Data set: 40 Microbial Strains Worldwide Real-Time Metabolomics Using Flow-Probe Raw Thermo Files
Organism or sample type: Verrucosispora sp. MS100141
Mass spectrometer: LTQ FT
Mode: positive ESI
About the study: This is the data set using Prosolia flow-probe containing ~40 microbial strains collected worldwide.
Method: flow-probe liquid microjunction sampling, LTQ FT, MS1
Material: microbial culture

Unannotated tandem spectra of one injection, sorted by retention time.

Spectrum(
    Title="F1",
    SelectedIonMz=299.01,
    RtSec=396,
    peak_list=[(238.95, 4665), (267.99, 4787), (268.85, 4184), (269.84, 3454), (270.98, 4082), (279.97, 7055), (280.94, 9999), (282.07, 5107), (288.90, 3928), (289.78, 4138)]
)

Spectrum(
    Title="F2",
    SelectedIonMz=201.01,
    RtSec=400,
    peak_list=[(142.82, 2171), (168.83, 1612), (169.88, 2922), (170.80, 3567), (171.82, 1741), (172.89, 3532), (181.88, 1914), (182.86, 9999), (190.92, 4326), (191.74, 2231)]
)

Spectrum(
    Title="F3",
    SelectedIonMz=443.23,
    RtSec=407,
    peak_list=[(272.00, 3015), (353.03, 4167), (362.12, 9999), (382.02, 2839), (382.98, 3745), (412.08, 3286), (413.20, 4394), (424.00, 3152), (425.02, 3549), (434.25, 4057)]
)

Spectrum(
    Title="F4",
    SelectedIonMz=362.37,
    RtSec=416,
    peak_list=[(272.05, 3403), (281.00, 9999), (281.60, 1305), (331.33, 1888), (332.09, 2384), (343.08, 1697), (344.01, 2446), (344.96, 2146), (352.51, 1734), (353.07, 4338)]
)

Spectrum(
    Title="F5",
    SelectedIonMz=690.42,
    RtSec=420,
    peak_list=[(347.05, 1871), (365.09, 3086), (509.11, 9496), (510.12, 1988), (527.12, 9999), (528.13, 2130), (629.12, 7612), (630.10, 2710), (671.11, 2939), (672.08, 1662)]
)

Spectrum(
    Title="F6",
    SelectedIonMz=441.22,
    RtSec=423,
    peak_list=[(278.93, 3076), (379.92, 3017), (380.88, 9999), (381.87, 3881), (409.92, 3171), (411.87, 4289), (421.95, 4895), (423.00, 8207), (424.04, 3361), (431.76, 3154)]
)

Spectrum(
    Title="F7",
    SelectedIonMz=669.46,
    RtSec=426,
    peak_list=[(379.23, 9999), (380.34, 1892), (397.23, 5551), (608.01, 1665), (608.96, 2203), (609.93, 1839), (638.88, 1578), (650.02, 3344), (651.17, 7099), (652.16, 3542)]
)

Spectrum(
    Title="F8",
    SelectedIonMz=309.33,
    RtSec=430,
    peak_list=[(248.89, 2546), (272.95, 1461), (278.85, 4775), (279.82, 1781), (280.99, 1271), (288.18, 1592), (291.01, 9999), (291.98, 2206), (299.41, 1244), (300.02, 1405)]
)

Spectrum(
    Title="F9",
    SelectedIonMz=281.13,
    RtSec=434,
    peak_list=[(103.89, 2597), (199.95, 5898), (220.85, 6943), (250.94, 4924), (261.98, 2170), (262.92, 6616), (264.02, 2578), (265.00, 7431), (265.97, 3120), (271.95, 9999)]
)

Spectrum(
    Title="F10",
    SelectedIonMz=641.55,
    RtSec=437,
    peak_list=[(351.23, 9999), (352.24, 2110), (369.21, 5707), (520.98, 1848), (581.03, 3296), (582.12, 1487), (605.12, 1518), (622.23, 3274), (623.29, 8017), (624.32, 2541)]
)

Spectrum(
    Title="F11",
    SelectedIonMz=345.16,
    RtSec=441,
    peak_list=[(263.00, 9398), (284.97, 3149), (313.99, 4238), (314.79, 3613), (315.83, 3921), (325.92, 4699), (326.99, 9999), (327.96, 5532), (335.08, 3684), (335.82, 3869)]
)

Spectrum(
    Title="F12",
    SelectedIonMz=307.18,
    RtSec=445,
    peak_list=[(173.93, 9999), (174.87, 5180), (189.86, 2837), (245.94, 1705), (246.91, 3820), (276.87, 1964), (285.44, 1606), (288.03, 1562), (288.97, 4448), (289.99, 1808)]
)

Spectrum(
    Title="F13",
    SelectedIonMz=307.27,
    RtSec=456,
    peak_list=[(173.93, 9999), (174.89, 5810), (189.87, 2033), (246.92, 4062), (277.04, 1628), (277.90, 1743), (279.01, 1560), (288.96, 4877), (289.95, 2484), (298.22, 1771)]
)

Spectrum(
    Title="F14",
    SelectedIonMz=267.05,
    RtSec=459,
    peak_list=[(222.87, 1485), (236.80, 1653), (237.80, 1758), (239.92, 1455), (248.01, 4104), (248.94, 9999), (249.97, 4377), (250.89, 8983), (251.93, 2619), (252.85, 2334)]
)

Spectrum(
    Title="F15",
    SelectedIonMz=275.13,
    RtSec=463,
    peak_list=[(214.80, 7031), (238.83, 1638), (244.01, 1780), (244.94, 3208), (253.62, 2065), (255.98, 2568), (256.88, 9999), (258.01, 1351), (264.95, 1958), (266.02, 1473)]
)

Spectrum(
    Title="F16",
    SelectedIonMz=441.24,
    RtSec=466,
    peak_list=[(278.97, 2761), (362.87, 2309), (379.92, 2695), (380.93, 9999), (409.99, 2624), (410.90, 2534), (412.02, 1869), (422.01, 3476), (423.01, 6469), (424.05, 2212)]
)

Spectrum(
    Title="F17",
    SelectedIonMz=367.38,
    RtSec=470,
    peak_list=[(202.94, 5327), (204.03, 5561), (306.04, 9799), (307.01, 4772), (336.01, 4282), (336.84, 3913), (348.04, 9999), (349.02, 6088), (350.08, 2364), (357.80, 2676)]
)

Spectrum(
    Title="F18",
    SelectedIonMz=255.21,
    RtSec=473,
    peak_list=[(174.00, 2890), (195.03, 2084), (218.86, 6386), (225.88, 2262), (226.93, 2881), (236.02, 2480), (236.94, 9999), (238.02, 3635), (245.95, 5805), (246.94, 2348)]
)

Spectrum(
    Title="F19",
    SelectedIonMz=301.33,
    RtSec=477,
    peak_list=[(240.97, 3869), (256.05, 2160), (270.88, 4436), (271.97, 2917), (273.09, 2417), (282.06, 3410), (282.99, 9999), (283.95, 5668), (285.19, 1698), (291.87, 2147)]
)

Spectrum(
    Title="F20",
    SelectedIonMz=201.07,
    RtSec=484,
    peak_list=[(131.82, 5693), (142.81, 2737), (143.84, 3120), (144.88, 2466), (149.83, 2734), (158.89, 2355), (170.80, 4282), (172.90, 4948), (182.90, 9999), (190.95, 2883)]
)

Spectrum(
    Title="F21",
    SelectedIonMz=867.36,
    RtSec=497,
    peak_list=[(543.08, 1671), (585.38, 975), (687.20, 2783), (705.10, 7616), (706.15, 893), (807.12, 9999), (808.19, 1531), (847.52, 1229), (848.32, 1224), (849.24, 3506)]
)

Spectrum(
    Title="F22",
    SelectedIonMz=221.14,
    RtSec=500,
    peak_list=[(72.91, 1880), (159.03, 5366), (160.00, 4116), (175.99, 1986), (177.00, 9999), (178.00, 1384), (193.00, 1003), (202.05, 2790), (203.04, 8105), (204.06, 3071)]
)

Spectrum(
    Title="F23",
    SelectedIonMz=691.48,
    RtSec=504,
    peak_list=[(365.14, 1832), (509.16, 8080), (510.15, 9999), (511.21, 1786), (527.15, 3208), (528.12, 9306), (529.22, 2536), (630.11, 8778), (631.17, 2175), (672.17, 4616)]
)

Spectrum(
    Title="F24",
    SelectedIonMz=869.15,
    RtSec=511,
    peak_list=[(527.19, 9999), (706.23, 1599), (749.05, 582), (808.14, 1517), (820.59, 558), (821.82, 240), (850.38, 2622), (851.58, 1273)]
)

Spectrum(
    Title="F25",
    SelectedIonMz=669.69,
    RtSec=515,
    peak_list=[(327.05, 1449), (347.22, 1490), (379.28, 7651), (380.31, 1738), (397.41, 3476), (509.25, 9999), (527.17, 1465), (650.18, 2121), (651.25, 6933), (652.18, 2058)]
)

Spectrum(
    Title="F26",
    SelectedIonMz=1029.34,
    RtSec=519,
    peak_list=[(705.41, 1341), (849.27, 496), (867.25, 9999), (868.14, 1172), (969.34, 8866), (970.18, 3025), (1008.45, 454), (1011.37, 3198)]
)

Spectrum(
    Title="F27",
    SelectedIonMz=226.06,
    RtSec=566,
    peak_list=[(161.92, 4917), (164.89, 749), (171.00, 925), (186.80, 4274), (207.02, 3645), (208.03, 1671), (208.94, 9999), (209.91, 2479), (210.86, 2413), (211.94, 651)]
)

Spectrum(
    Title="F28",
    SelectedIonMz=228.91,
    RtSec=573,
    peak_list=[(154.96, 989), (168.99, 2065), (183.18, 608), (187.00, 515), (188.86, 1765), (201.03, 533), (210.12, 2272), (210.98, 9999), (212.16, 1311), (213.09, 631)]
)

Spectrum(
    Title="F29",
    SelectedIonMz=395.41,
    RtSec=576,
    peak_list=[(323.17, 548), (332.28, 893), (334.02, 863), (334.97, 1123), (336.03, 577), (350.24, 644), (364.88, 475), (376.16, 1601), (377.18, 9999), (378.12, 2074)]
)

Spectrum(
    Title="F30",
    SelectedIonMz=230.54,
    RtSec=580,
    peak_list=[(170.92, 311), (184.08, 724), (185.00, 951), (185.97, 9999), (187.08, 1327), (202.05, 460), (203.03, 553), (211.94, 3174), (212.94, 3469), (214.00, 540)]
)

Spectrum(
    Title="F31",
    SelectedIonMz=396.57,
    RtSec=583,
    peak_list=[(115.01, 315), (282.19, 338), (332.36, 715), (334.31, 1399), (337.26, 316), (352.17, 353), (353.17, 381), (377.27, 9999), (378.23, 5248), (379.22, 9311)]
)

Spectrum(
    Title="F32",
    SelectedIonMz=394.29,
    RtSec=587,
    peak_list=[(333.98, 3942), (334.87, 4506), (349.22, 2534), (363.04, 2800), (364.00, 3366), (364.83, 4401), (375.08, 4760), (376.09, 5322), (377.11, 9999), (385.87, 3147)]
)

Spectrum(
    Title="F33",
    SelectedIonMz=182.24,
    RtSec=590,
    peak_list=[(124.91, 954), (135.91, 1771), (151.77, 925), (152.89, 1091), (154.85, 1319), (163.91, 1412), (164.89, 9999), (165.96, 671), (172.81, 1864), (173.83, 1317)]
)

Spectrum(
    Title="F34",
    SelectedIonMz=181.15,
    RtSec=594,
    peak_list=[(151.85, 1484), (152.90, 3044), (153.93, 1050), (161.88, 2068), (162.81, 9999), (163.86, 2624), (164.96, 1699), (170.90, 1158), (172.73, 1030), (180.82, 2164)]
)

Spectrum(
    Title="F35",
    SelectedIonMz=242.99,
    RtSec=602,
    peak_list=[(182.87, 9999), (198.86, 2118), (200.78, 2815), (220.84, 1828), (221.95, 1712), (223.93, 3598), (224.88, 5732), (225.93, 2673), (232.95, 3755), (233.85, 2627)]
)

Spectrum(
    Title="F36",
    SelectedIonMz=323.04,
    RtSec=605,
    peak_list=[(261.92, 6630), (292.00, 9262), (292.90, 8969), (300.83, 7626), (301.75, 7426), (304.01, 6503), (304.98, 8637), (307.96, 5244), (312.95, 9999), (313.56, 6913)]
)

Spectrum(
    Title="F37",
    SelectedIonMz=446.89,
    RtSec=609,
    peak_list=[(386.10, 5190), (387.03, 9589), (416.05, 7402), (416.87, 9999), (417.69, 6049), (425.88, 5571), (427.16, 4189), (427.96, 5488), (429.13, 5942), (437.16, 4121)]
)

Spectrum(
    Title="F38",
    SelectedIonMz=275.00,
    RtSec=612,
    peak_list=[(214.81, 9662), (243.95, 5659), (244.88, 3798), (252.79, 5278), (253.76, 2995), (255.95, 5087), (256.89, 9999), (258.94, 3442), (264.99, 7148), (265.84, 4482)]
)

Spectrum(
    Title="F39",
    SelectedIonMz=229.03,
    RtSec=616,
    peak_list=[(167.87, 2057), (169.96, 2248), (170.88, 2440), (185.88, 1582), (198.87, 1777), (200.93, 2337), (207.72, 1549), (209.97, 3122), (210.89, 9999), (211.92, 2539)]
)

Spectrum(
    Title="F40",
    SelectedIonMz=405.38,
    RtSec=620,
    peak_list=[(344.95, 6030), (345.94, 3310), (374.40, 5434), (375.35, 9770), (383.99, 3986), (385.96, 3686), (386.98, 9999), (388.05, 5537), (395.39, 5493), (396.35, 5248)]
)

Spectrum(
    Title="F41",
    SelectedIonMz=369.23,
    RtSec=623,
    peak_list=[(309.01, 1864), (338.00, 3430), (338.79, 3589), (339.90, 1977), (348.03, 1736), (349.91, 2966), (351.12, 9999), (352.04, 2167), (359.02, 2551), (359.83, 3137)]
)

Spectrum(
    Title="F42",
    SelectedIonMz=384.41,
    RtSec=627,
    peak_list=[(202.93, 9999), (323.07, 3755), (353.09, 8178), (353.98, 3779), (354.90, 3889), (362.94, 2785), (365.14, 8188), (366.12, 4211), (367.09, 3698), (374.57, 2544)]
)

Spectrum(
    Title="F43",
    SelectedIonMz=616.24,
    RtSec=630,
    peak_list=[(554.88, 2049), (555.97, 6122), (557.08, 9999), (558.17, 3518), (571.00, 2202), (585.88, 4394), (586.77, 2350), (596.97, 2663), (598.03, 4108), (599.01, 2729)]
)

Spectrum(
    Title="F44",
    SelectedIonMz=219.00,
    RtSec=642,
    peak_list=[(158.83, 9999), (160.89, 630), (176.80, 1251), (188.83, 2344), (190.93, 785), (197.65, 523), (199.94, 862), (200.83, 5302), (209.11, 631), (209.92, 559)]
)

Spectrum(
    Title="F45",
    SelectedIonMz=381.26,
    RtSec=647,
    peak_list=[(319.94, 2741), (320.93, 8803), (321.97, 3169), (336.05, 3217), (349.96, 3076), (350.87, 9999), (351.81, 4455), (362.01, 4646), (362.99, 7738), (372.26, 2678)]
)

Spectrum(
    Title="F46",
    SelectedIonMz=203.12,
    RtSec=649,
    peak_list=[(142.86, 9999), (171.90, 1495), (172.85, 2168), (173.78, 1387), (174.85, 2019), (180.85, 1237), (183.91, 1247), (184.87, 5795), (185.95, 995), (193.90, 1080)]
)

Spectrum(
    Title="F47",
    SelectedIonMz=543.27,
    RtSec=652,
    peak_list=[(381.01, 3955), (422.94, 3735), (481.94, 4384), (482.96, 9999), (498.04, 3308), (511.95, 4853), (512.92, 4694), (523.99, 4663), (525.02, 6635), (526.12, 3340)]
)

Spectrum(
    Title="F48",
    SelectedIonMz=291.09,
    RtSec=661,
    peak_list=[(158.89, 9940), (174.85, 4336), (199.97, 3108), (230.86, 4931), (261.08, 4140), (268.83, 2907), (271.98, 3364), (272.94, 9999), (280.99, 3581), (281.85, 3706)]
)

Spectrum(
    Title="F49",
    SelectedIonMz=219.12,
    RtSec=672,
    peak_list=[(158.85, 9999), (160.78, 742), (172.90, 665), (175.95, 655), (176.88, 1365), (188.86, 2590), (199.89, 831), (200.85, 5341), (201.91, 814), (209.71, 1043)]
)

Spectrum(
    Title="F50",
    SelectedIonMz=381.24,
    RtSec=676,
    peak_list=[(319.94, 2856), (320.88, 9999), (321.95, 4077), (349.99, 4758), (350.92, 8622), (351.86, 5156), (362.07, 5346), (362.98, 7670), (363.98, 3740), (371.93, 4172)]
)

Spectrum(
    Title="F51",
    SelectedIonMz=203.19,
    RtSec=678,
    peak_list=[(142.87, 9999), (160.91, 1216), (171.88, 1236), (172.83, 1954), (174.87, 2052), (180.76, 1005), (183.90, 1318), (184.85, 5502), (185.88, 1057), (193.84, 1229)]
)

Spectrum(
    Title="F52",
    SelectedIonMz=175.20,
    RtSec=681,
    peak_list=[(59.77, 3755), (114.84, 252), (115.87, 2873), (116.79, 467), (128.82, 371), (129.95, 2070), (146.91, 357), (156.94, 9999), (157.93, 6274), (158.93, 749)]
)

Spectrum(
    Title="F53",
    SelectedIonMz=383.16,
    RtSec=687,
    peak_list=[(202.95, 9999), (322.01, 612), (323.04, 589), (337.95, 308), (352.00, 1054), (352.86, 896), (364.02, 588), (365.15, 1338), (372.95, 356), (373.84, 336)]
)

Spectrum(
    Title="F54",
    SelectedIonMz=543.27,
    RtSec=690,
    peak_list=[(380.96, 4304), (422.95, 4357), (481.98, 4399), (482.99, 9999), (511.92, 4089), (512.84, 6288), (513.82, 3186), (524.12, 6030), (525.07, 6479), (526.10, 4946)]
)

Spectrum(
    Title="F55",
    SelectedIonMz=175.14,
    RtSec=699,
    peak_list=[(59.79, 3693), (115.86, 2883), (116.78, 590), (128.78, 440), (129.92, 2025), (146.84, 384), (155.94, 414), (156.93, 9999), (157.95, 6337), (158.94, 490)]
)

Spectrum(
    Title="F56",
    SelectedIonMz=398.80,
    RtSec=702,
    peak_list=[(278.99, 3391), (338.97, 5395), (355.06, 3515), (367.72, 4079), (368.81, 7040), (369.73, 2597), (380.12, 9999), (381.10, 8036), (382.19, 3122), (389.91, 3540)]
)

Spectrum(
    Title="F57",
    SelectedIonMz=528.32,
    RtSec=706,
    peak_list=[(347.06, 9735), (348.02, 1376), (365.06, 9999), (366.05, 1365), (407.05, 428), (437.11, 470), (467.09, 7807), (468.13, 1993), (509.11, 3503), (510.12, 998)]
)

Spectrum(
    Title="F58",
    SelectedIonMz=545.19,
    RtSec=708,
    peak_list=[(365.06, 6616), (484.13, 5268), (485.05, 9999), (486.03, 2798), (513.79, 4265), (514.47, 4797), (515.10, 3335), (525.97, 6943), (527.01, 6796), (528.08, 3755)]
)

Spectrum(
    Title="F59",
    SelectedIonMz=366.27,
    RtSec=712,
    peak_list=[(184.90, 671), (202.97, 9999), (203.94, 737), (274.98, 809), (305.01, 9013), (306.01, 1565), (335.03, 1152), (347.06, 7944), (347.99, 1588), (348.97, 666)]
)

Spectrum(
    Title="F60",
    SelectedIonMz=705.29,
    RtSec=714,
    peak_list=[(543.04, 6982), (563.36, 6616), (643.71, 5283), (645.00, 9740), (645.90, 6010), (660.08, 4255), (685.75, 6923), (686.39, 4768), (687.11, 9999), (688.05, 7885)]
)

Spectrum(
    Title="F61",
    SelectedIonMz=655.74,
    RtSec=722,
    peak_list=[(351.36, 2129), (365.23, 7455), (383.21, 4487), (595.03, 4675), (596.03, 2671), (610.96, 2057), (625.98, 3015), (636.20, 3127), (637.29, 9999), (638.29, 3637)]
)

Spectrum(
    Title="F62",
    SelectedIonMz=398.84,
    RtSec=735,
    peak_list=[(278.99, 2954), (338.02, 3340), (339.02, 4931), (355.03, 3820), (367.77, 4489), (368.87, 6572), (379.99, 8710), (380.89, 9999), (382.11, 4787), (389.29, 3169)]
)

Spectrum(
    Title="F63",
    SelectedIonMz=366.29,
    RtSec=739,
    peak_list=[(202.94, 9999), (203.93, 748), (275.01, 883), (305.02, 9320), (306.05, 1426), (335.03, 1093), (336.04, 663), (347.03, 7758), (348.05, 1776), (349.03, 658)]
)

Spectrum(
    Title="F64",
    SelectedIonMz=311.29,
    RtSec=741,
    peak_list=[(250.94, 3825), (280.88, 7831), (281.80, 5229), (289.20, 3386), (290.71, 3371), (292.08, 4533), (293.01, 9999), (293.96, 5336), (301.34, 4121), (302.76, 3742)]
)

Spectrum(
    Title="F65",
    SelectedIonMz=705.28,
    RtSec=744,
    peak_list=[(543.14, 5082), (643.82, 4824), (645.00, 8085), (645.94, 4970), (659.92, 3757), (675.29, 4004), (685.64, 5937), (686.34, 4111), (687.21, 9999), (688.25, 4260)]
)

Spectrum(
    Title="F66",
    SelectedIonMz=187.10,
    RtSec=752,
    peak_list=[(128.80, 1628), (143.86, 1369), (145.89, 6952), (156.85, 1437), (157.87, 1115), (158.84, 2527), (167.85, 1985), (168.83, 9999), (169.82, 2262), (177.73, 1216)]
)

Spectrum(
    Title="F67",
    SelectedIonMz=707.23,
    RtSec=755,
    peak_list=[(365.03, 9999), (645.79, 886), (646.84, 1027), (647.87, 789), (675.56, 489), (676.93, 510), (687.37, 681), (688.19, 1157), (689.22, 1618), (690.21, 746)]
)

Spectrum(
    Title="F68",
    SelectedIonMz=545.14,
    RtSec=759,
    peak_list=[(365.05, 5839), (483.97, 8666), (484.99, 9999), (499.87, 3386), (500.93, 3388), (513.88, 6508), (514.87, 6205), (526.06, 8398), (527.09, 9198), (528.11, 3508)]
)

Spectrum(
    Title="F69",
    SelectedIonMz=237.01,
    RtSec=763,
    peak_list=[(176.83, 3095), (191.95, 1226), (192.91, 1811), (193.93, 1142), (206.88, 1535), (207.87, 1304), (208.93, 1658), (217.96, 1882), (218.91, 9999), (219.87, 2325)]
)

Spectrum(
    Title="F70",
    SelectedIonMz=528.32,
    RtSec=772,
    peak_list=[(347.05, 9794), (348.04, 1388), (365.07, 9999), (366.06, 1383), (407.04, 458), (467.09, 7563), (468.09, 1918), (497.14, 524), (509.09, 3718), (510.10, 1083)]
)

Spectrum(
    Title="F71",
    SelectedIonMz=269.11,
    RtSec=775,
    peak_list=[(136.98, 1972), (238.96, 2191), (247.71, 2063), (249.98, 4865), (250.93, 9237), (251.94, 5776), (252.88, 9999), (253.89, 3330), (254.83, 2212), (259.76, 1883)]
)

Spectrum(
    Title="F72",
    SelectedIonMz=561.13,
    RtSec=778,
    peak_list=[(338.95, 2719), (440.92, 9999), (470.95, 5561), (499.97, 4638), (500.91, 7841), (529.74, 3501), (531.12, 3376), (542.02, 5786), (543.09, 6938), (544.17, 2420)]
)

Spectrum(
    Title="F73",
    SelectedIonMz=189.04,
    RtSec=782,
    peak_list=[(132.81, 1543), (142.95, 1197), (143.92, 1506), (145.91, 9999), (146.87, 3501), (158.85, 2563), (159.80, 2088), (160.86, 4697), (169.85, 2357), (170.83, 6869)]
)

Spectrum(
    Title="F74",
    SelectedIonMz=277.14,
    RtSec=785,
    peak_list=[(198.85, 2306), (216.84, 8686), (246.81, 2634), (247.94, 1745), (248.99, 1712), (255.72, 1894), (258.00, 3235), (258.92, 9999), (260.01, 1835), (267.78, 3361)]
)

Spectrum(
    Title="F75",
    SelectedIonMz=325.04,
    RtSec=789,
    peak_list=[(162.80, 3261), (264.96, 3991), (288.79, 3088), (293.94, 4394), (294.79, 5995), (302.90, 3242), (303.82, 3340), (305.96, 7001), (306.96, 9999), (308.04, 4526)]
)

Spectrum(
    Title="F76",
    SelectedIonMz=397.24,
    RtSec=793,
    peak_list=[(334.18, 1224), (336.92, 2392), (351.92, 942), (365.96, 1195), (366.57, 1256), (367.10, 1018), (378.15, 4018), (379.21, 9999), (380.11, 1106), (387.80, 997)]
)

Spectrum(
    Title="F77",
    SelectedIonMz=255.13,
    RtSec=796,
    peak_list=[(173.95, 2368), (182.95, 2251), (218.85, 6376), (224.89, 2224), (225.89, 2148), (226.96, 2522), (235.99, 3525), (236.93, 9999), (237.92, 3950), (246.05, 5698)]
)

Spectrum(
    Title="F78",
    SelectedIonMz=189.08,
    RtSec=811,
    peak_list=[(128.85, 1774), (132.80, 2032), (143.88, 1880), (145.90, 9999), (146.80, 4399), (158.85, 3542), (159.82, 2666), (160.86, 6489), (169.89, 3117), (170.84, 9965)]
)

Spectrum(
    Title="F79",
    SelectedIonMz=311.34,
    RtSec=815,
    peak_list=[(250.93, 3947), (280.31, 3083), (280.97, 4401), (281.82, 5576), (289.40, 4018), (292.05, 2832), (292.95, 9999), (293.93, 5649), (301.34, 2871), (302.01, 3476)]
)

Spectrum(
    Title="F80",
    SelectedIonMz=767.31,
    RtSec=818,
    peak_list=[(676.97, 2428), (705.98, 5546), (706.97, 6655), (721.78, 3398), (722.82, 2702), (729.99, 3452), (731.06, 3059), (736.20, 2783), (748.12, 9555), (749.19, 9999)]
)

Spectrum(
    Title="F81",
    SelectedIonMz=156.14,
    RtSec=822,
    peak_list=[(109.86, 9999), (110.85, 976), (111.82, 9691), (112.87, 1000), (114.82, 1036), (126.82, 1119), (128.81, 1389), (136.88, 1103), (137.84, 3237), (138.81, 2575)]
)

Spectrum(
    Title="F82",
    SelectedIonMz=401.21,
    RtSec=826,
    peak_list=[(304.90, 3637), (339.98, 2391), (340.92, 2417), (356.02, 2091), (370.24, 3337), (371.76, 3066), (381.97, 4292), (382.93, 9999), (383.98, 4414), (385.01, 3139)]
)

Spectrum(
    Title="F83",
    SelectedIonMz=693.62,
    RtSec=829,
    peak_list=[(632.09, 5580), (632.99, 3728), (633.94, 4526), (649.15, 2497), (656.99, 2942), (662.92, 2500), (663.77, 2717), (674.10, 9213), (675.08, 9999), (676.17, 6840)]
)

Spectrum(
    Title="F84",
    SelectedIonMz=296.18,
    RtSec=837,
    peak_list=[(103.87, 9999), (236.90, 5297), (251.97, 1473), (252.97, 1612), (266.05, 2252), (266.91, 2032), (277.02, 3935), (278.00, 4738), (278.94, 2834), (286.81, 2866)]
)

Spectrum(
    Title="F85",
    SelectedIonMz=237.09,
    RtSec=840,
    peak_list=[(176.84, 2993), (191.99, 1382), (192.90, 1763), (206.82, 1307), (207.85, 1454), (208.95, 1521), (209.94, 1272), (217.94, 1241), (218.89, 9999), (219.89, 2499)]
)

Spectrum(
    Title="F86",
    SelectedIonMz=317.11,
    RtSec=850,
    peak_list=[(256.86, 9179), (285.97, 2680), (286.90, 4089), (287.78, 2829), (295.70, 2368), (298.03, 3784), (298.96, 9999), (300.00, 3347), (307.62, 2199), (308.37, 2181)]
)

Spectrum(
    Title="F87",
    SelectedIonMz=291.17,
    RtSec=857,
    peak_list=[(158.86, 9999), (173.92, 2695), (174.85, 5009), (218.97, 2046), (230.86, 3889), (260.88, 3542), (272.01, 3015), (272.97, 9467), (273.97, 2239), (281.81, 3088)]
)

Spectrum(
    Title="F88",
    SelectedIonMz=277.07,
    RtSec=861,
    peak_list=[(174.84, 1411), (198.97, 2406), (216.82, 8915), (232.99, 1609), (234.98, 1763), (246.84, 2345), (248.97, 1538), (257.99, 4714), (258.91, 9999), (259.95, 1754)]
)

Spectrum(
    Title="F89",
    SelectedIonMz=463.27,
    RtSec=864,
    peak_list=[(402.04, 3950), (402.98, 9999), (404.00, 2253), (419.03, 2790), (432.18, 5043), (433.18, 4384), (434.03, 2165), (443.99, 4426), (445.00, 7162), (446.03, 3271)]
)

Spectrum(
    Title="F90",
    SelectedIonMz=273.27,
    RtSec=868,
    peak_list=[(190.92, 6386), (212.89, 4355), (236.86, 1670), (242.00, 3825), (242.82, 2091), (254.01, 2135), (254.87, 8876), (256.03, 1937), (263.05, 9999), (263.91, 3762)]
)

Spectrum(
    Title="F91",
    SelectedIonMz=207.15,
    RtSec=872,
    peak_list=[(148.80, 1173), (160.94, 569), (164.91, 735), (176.85, 1055), (179.02, 939), (187.92, 743), (188.95, 9999), (189.94, 1653), (190.92, 585), (198.04, 715)]
)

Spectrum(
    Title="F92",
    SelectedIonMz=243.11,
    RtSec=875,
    peak_list=[(182.86, 9013), (197.92, 1804), (199.91, 1677), (200.80, 2827), (212.89, 1656), (213.89, 1637), (223.94, 2566), (224.89, 9999), (225.95, 3596), (227.03, 1877)]
)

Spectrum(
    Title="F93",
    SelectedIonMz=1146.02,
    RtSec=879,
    peak_list=[(1024.46, 1955), (1085.21, 3747), (1107.96, 2134), (1108.79, 6093), (1109.70, 2553), (1122.93, 3340), (1126.48, 9999), (1127.57, 7011), (1128.69, 2325), (1130.22, 2323)]
)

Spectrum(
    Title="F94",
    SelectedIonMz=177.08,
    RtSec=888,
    peak_list=[(116.91, 568), (117.81, 421), (120.80, 741), (130.94, 390), (143.94, 356), (148.80, 9999), (149.84, 431), (157.95, 1446), (158.88, 5107), (159.86, 1274)]
)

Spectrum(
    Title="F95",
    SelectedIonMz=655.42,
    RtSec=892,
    peak_list=[(351.32, 2939), (365.24, 8769), (383.25, 5009), (593.93, 2352), (594.98, 3288), (596.03, 2842), (619.04, 1946), (636.12, 4841), (637.20, 9999), (638.21, 3894)]
)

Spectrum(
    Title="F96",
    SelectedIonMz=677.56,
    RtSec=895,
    peak_list=[(377.23, 8134), (378.35, 1770), (395.22, 2878), (616.09, 2505), (617.09, 2119), (618.09, 2153), (631.85, 1737), (657.96, 2556), (659.21, 9999), (660.17, 5136)]
)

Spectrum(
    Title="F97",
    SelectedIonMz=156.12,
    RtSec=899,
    peak_list=[(96.74, 931), (109.89, 9076), (110.86, 1015), (111.82, 9999), (112.82, 1100), (126.89, 1247), (128.82, 1313), (136.82, 1600), (137.83, 3506), (138.82, 2291)]
)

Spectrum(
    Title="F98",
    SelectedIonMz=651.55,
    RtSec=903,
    peak_list=[(351.34, 4074), (369.31, 1420), (377.23, 4338), (395.29, 1815), (590.95, 2001), (591.90, 1667), (607.15, 1617), (632.13, 2448), (633.23, 9999), (634.23, 4416)]
)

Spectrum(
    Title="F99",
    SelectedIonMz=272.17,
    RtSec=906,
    peak_list=[(190.94, 6572), (212.84, 3647), (226.93, 1505), (241.99, 4992), (242.86, 1601), (252.94, 3169), (253.97, 4831), (254.85, 6855), (262.98, 9999), (263.61, 2084)]
)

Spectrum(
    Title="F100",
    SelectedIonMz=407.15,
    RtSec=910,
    peak_list=[(345.97, 2832), (346.92, 9828), (347.93, 3715), (361.97, 2817), (375.98, 3459), (376.86, 3371), (377.77, 5107), (388.04, 5663), (389.06, 9999), (390.03, 6640)]
)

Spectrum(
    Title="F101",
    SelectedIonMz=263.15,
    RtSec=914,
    peak_list=[(181.92, 6406), (190.83, 2104), (202.97, 2783), (204.87, 4094), (232.78, 3723), (240.91, 2097), (243.98, 3481), (244.98, 9999), (245.98, 2192), (253.97, 5561)]
)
